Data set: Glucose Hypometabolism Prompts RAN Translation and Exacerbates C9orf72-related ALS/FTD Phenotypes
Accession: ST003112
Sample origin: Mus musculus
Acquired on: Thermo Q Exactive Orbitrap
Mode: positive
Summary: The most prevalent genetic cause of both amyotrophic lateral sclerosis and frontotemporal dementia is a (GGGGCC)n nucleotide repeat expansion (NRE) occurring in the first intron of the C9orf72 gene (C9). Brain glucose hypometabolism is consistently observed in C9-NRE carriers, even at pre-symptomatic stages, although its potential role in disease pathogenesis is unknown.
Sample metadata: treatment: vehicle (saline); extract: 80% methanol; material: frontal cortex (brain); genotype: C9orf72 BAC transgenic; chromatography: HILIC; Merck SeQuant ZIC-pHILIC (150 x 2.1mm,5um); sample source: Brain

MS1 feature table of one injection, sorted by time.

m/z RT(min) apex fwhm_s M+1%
387.049 13.18 4.8e4 13 -
417.160 13.18 3.7e4 13 -
329.073 13.18 2.4e4 6 -
313.175 13.18 1.8e4 155 -
323.089 13.20 8.4e4 14 -
178.992 13.20 6.6e4 11 -
298.186 13.20 4.5e4 22 -
366.095 13.20 3.4e4 14 -
140.010 13.20 3.4e4 25 -
279.066 13.20 3.1e4 15 -
213.159 13.20 3.1e4 193 -
214.144 13.20 2.2e4 321 -
284.052 13.20 2.0e4 10 -
930.114 13.20 1.9e4 9 -
365.206 13.20 1.8e4 16 -
127.039 13.22 5.7e4 13 -
302.062 13.22 3.3e4 19 -
624.093 13.22 2.6e4 6 -
149.080 13.22 2.3e4 92 -
405.008 13.24 3.2e5 14 10
422.034 13.24 2.7e5 14 10
589.042 13.24 1.1e5 14 17
243.026 13.24 1.1e5 14 -
225.015 13.24 8.4e4 11 -
228.231 13.24 4.2e4 364 -
567.060 13.24 3.9e4 16 -
611.024 13.24 3.4e4 11 -
306.074 13.24 2.6e4 31 -
143.126 13.24 2.4e4 317 -
207.005 13.24 2.3e4 7 -
665.036 13.24 2.0e4 9 -
359.084 13.26 2.6e5 13 10
283.018 13.26 1.1e5 18 -
191.065 13.26 8.1e4 11 -
212.105 13.26 3.8e4 18 -
198.075 13.26 3.8e4 14 -
157.133 13.26 3.6e4 332 -
205.154 13.26 3.6e4 23 -
308.108 13.26 3.1e4 63 -
218.211 13.26 2.0e4 40 -
187.096 13.26 1.8e4 20 -
334.123 13.28 4.2e4 14 -
315.157 13.28 2.6e4 50 -
200.164 13.28 2.3e4 313 -
166.107 13.28 2.1e4 20 -
213.047 13.28 1.8e4 11 -
538.082 13.30 7.3e4 14 -
241.154 13.30 7.2e4 347 -
252.143 13.30 5.0e4 76 -
205.081 13.30 3.4e4 11 -
262.039 13.30 3.3e4 17 -
240.142 13.30 2.3e4 298 -
177.065 13.30 2.1e4 69 -
161.092 13.30 1.9e4 71 -
174.087 13.30 1.8e4 19 -
100.112 13.32 6.2e4 329 -
170.092 13.32 4.6e4 175 -
586.091 13.32 3.7e4 15 -
231.133 13.32 2.5e4 247 -
351.067 13.32 2.3e4 8 -
113.071 13.35 9.0e4 363 -
212.086 13.35 4.1e4 12 -
217.107 13.35 3.7e4 89 -
199.107 13.35 3.2e4 340 -
225.195 13.35 2.2e4 321 -
174.148 13.35 1.8e4 48 -
290.079 13.35 1.8e4 20 -
269.106 13.35 1.8e4 36 -
235.117 13.37 2.8e4 67 -
360.139 13.37 1.8e4 6 -
209.138 13.39 1.9e4 63 -
147.112 13.41 2.3e4 26 -
173.164 13.41 2.2e4 8 -
106.065 13.41 1.9e4 97 -
277.122 13.43 4.7e4 13 -
321.066 13.43 4.3e4 12 -
141.090 13.43 2.3e4 168 -
237.195 13.43 2.0e4 218 -
214.070 13.45 3.6e4 12 -
315.057 13.45 3.1e4 10 -
178.035 13.45 1.9e4 115 -
299.084 13.47 4.0e5 10 12
278.099 13.47 9.4e4 15 -
488.189 13.47 9.2e4 12 20
125.107 13.47 4.5e4 357 -
260.076 13.49 8.5e4 12 -
508.001 13.49 5.0e4 25 -
233.914 13.49 4.0e4 76 -
419.042 13.49 2.6e4 9 -
709.932 13.49 2.3e4 27 -
196.125 13.49 1.9e4 69 -
157.169 13.49 1.9e4 19 -
320.108 13.52 4.5e4 13 -
136.087 13.52 3.0e4 292 -
90.091 13.54 1.2e5 376 -
288.046 13.54 2.0e4 9 -
182.138 13.54 1.9e4 42 -
225.122 13.54 1.8e4 37 -
195.122 13.56 2.0e5 84 -
257.099 13.56 3.3e4 52 -
